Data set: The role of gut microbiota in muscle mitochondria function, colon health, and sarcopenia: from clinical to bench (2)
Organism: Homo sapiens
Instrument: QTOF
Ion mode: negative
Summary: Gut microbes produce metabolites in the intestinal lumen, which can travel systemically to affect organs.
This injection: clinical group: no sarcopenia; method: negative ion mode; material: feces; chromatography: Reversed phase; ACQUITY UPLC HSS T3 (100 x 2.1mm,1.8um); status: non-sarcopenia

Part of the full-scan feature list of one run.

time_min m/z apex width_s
4.41 150.002 2.3e3 3
4.41 280.986 1.6e3 3
4.41 248.979 1.3e3 3
4.41 323.975 1.2e3 3
4.42 187.098 3.7e3 3
4.42 279.990 2.9e3 3
4.44 333.007 2.1e3 8
4.47 243.124 4.5e3 3
4.48 235.139 6.3e3 3
4.50 121.029 1.8e3 4
4.52 677.281 2.1e3 3
4.53 431.098 4.9e3 7
4.55 289.071 2.8e3 3
4.60 159.102 5.7e3 20
4.60 340.212 1.2e3 3
4.60 352.176 1.2e3 3
4.62 317.150 3.5e3 3
4.62 200.129 2.1e3 3
4.63 365.196 3.6e3 3
4.63 428.191 2.2e3 3
4.63 401.172 1.6e3 3
4.63 338.197 1.2e3 3
4.71 201.834 1.1e3 90
4.72 200.129 2.0e3 2
4.72 674.278 1.2e3 6
4.73 589.302 6.1e4 4
4.73 687.269 2.6e3 5
4.74 652.297 4.8e3 5
4.74 317.150 2.4e3 4
4.74 625.278 1.4e3 5
4.80 221.844 4.2e3 115
4.81 267.123 1.9e3 3
4.84 407.279 3.1e3 3
4.95 253.050 5.0e3 3
4.95 138.019 1.3e3 14
4.96 234.113 1.7e3 3
4.96 677.351 1.2e3 3
5.02 289.071 5.8e3 3
5.03 352.066 2.3e3 3
5.03 407.279 1.4e3 3
5.06 287.056 3.8e3 6
5.07 350.051 1.3e3 3
5.15 305.081 3.9e4 3
5.15 304.077 1.2e3 3
5.16 285.040 1.5e4 7
5.16 219.846 6.7e3 95
5.16 283.024 2.3e3 10
5.19 395.210 1.5e3 3
5.22 367.012 1.9e3 7
5.22 405.263 1.7e3 3
5.23 381.028 8.6e3 5
5.23 259.816 1.9e3 86
5.24 624.337 3.7e3 3
5.24 311.665 1.4e3 3
5.26 171.103 2.5e3 42
5.27 407.280 2.2e4 3
5.27 443.256 5.6e3 3
5.28 349.002 1.8e4 14
5.28 269.045 4.4e3 15
5.29 188.072 5.6e3 3
5.30 299.019 1.9e3 15
5.31 127.077 1.3e3 3
5.35 149.061 2.7e4 3
5.35 567.315 2.3e3 3
5.37 407.280 1.9e4 3
5.37 443.256 4.1e3 3
5.37 371.243 2.4e3 3
5.40 173.118 7.1e3 28
5.40 301.035 3.5e3 20
5.41 745.362 1.9e3 2
5.42 364.996 2.3e3 24
5.45 257.819 5.6e3 95
5.50 405.263 3.7e3 3
5.50 373.092 6.3e3 3
5.50 436.087 1.3e3 3
5.51 272.128 1.5e3 3
5.52 174.997 1.8e3 4
5.54 255.822 5.3e3 96
5.54 243.899 1.1e3 68
5.55 209.949 4.5e3 24
5.60 273.077 2.1e5 3
5.60 336.072 7.0e3 3
5.60 433.917 6.7e3 3
5.60 167.035 5.7e3 3
5.60 387.069 2.6e3 3
5.60 437.911 1.7e3 3
5.60 397.941 1.4e3 4
5.60 229.087 1.2e3 3
5.60 453.048 3.0e3 4
5.60 318.061 2.1e3 4
5.62 349.201 2.1e3 3
5.64 170.997 4.2e3 3
5.66 271.059 6.7e3 3
5.66 327.217 5.2e3 3
5.67 151.004 1.2e3 7
5.68 437.053 1.5e3 3
5.69 117.035 1.5e3 7
5.69 397.070 1.3e3 5
5.70 383.038 1.5e3 8
5.70 663.961 1.3e3 6
5.70 134.894 1.1e3 7
5.70 269.046 3.3e5 5
5.70 352.085 4.0e3 4
5.70 332.040 3.9e3 8
5.71 467.064 1.3e3 4
5.73 429.886 9.4e3 8
5.73 314.030 3.7e3 8
5.73 433.881 2.5e3 7
5.75 204.100 2.1e4 3
5.75 61.989 1.4e4 10
5.75 407.280 7.7e4 3
5.75 443.256 2.1e4 3
5.75 815.566 7.1e3 2
5.75 470.275 6.7e3 3
5.75 492.256 1.8e3 3
5.75 465.238 1.7e3 3
5.75 527.228 1.3e3 3
5.80 242.176 4.8e3 3
5.80 129.092 1.2e3 39
5.80 569.331 3.7e3 3
5.80 605.308 1.4e3 3
5.82 405.264 2.1e4 3
5.82 465.285 1.0e4 3
5.82 441.240 4.3e3 4
5.82 811.534 1.5e3 2
5.85 536.321 1.4e3 3
5.85 501.320 2.0e3 4
5.88 407.279 5.6e3 3
5.88 443.253 1.8e3 3
5.92 508.327 2.4e3 3
5.93 567.314 1.1e3 5
5.94 285.040 2.4e3 19
5.98 192.958 1.2e3 23
6.05 209.949 5.9e3 19
6.05 185.118 2.3e3 34
6.08 357.097 1.2e3 3
6.09 187.134 7.2e3 21
6.09 243.899 2.1e3 18
6.09 146.966 1.7e3 232
6.10 195.933 1.2e3 23
6.14 624.337 1.5e3 3
6.16 161.036 1.8e3 4
6.17 568.121 5.3e3 3
6.17 837.547 3.0e3 3
6.18 407.280 1.6e5 4
6.18 815.567 7.3e4 2
6.18 443.257 6.1e4 3
6.18 470.275 2.7e4 3
6.18 61.989 1.0e4 4
6.18 492.256 2.8e3 3
6.18 527.228 1.3e3 4
6.18 572.115 1.3e3 4
6.18 465.238 1.3e3 4
6.18 489.282 1.2e3 5
6.19 532.143 1.5e3 4
6.21 471.241 1.1e4 4
6.23 217.003 4.2e3 166
6.24 399.274 1.1e3 3
6.35 405.264 3.8e4 5
6.35 465.285 1.9e4 3
6.35 441.240 9.8e3 4
6.35 811.534 9.8e3 3
6.35 566.105 1.2e3 3
6.35 490.240 1.2e3 5
6.42 403.248 2.7e3 3
6.42 487.236 2.4e3 3
6.43 367.157 5.1e3 4
6.43 463.269 1.7e3 3
6.52 222.952 1.4e3 40
6.58 143.108 1.9e3 34
6.58 141.017 1.2e3 42
6.60 467.300 3.2e3 3
6.60 407.279 2.9e3 3
6.60 443.255 1.9e3 3
6.67 210.949 1.2e3 29
6.68 239.059 2.6e3 3
6.68 223.028 2.2e3 3
6.72 225.926 2.2e3 41
6.73 201.149 7.7e3 29
6.73 243.899 4.8e3 27
6.73 197.905 1.3e3 27
6.74 199.133 2.0e3 32
6.74 192.958 1.1e3 40
6.74 59.015 1.1e3 42
6.77 209.949 9.5e3 29
6.81 211.946 1.4e3 29
6.82 399.147 2.3e3 5
6.82 245.895 1.8e3 29
6.85 469.225 3.1e3 4
6.88 405.263 6.7e3 4
6.88 441.240 4.2e3 4
6.88 532.143 1.2e3 4
6.88 407.280 1.5e5 4
6.88 813.550 3.0e4 2
6.88 468.259 9.0e3 3
6.88 568.120 2.8e3 4
6.89 815.567 2.7e5 3
6.89 443.257 1.2e5 4
6.89 470.275 8.8e4 3
6.89 61.989 1.7e4 4
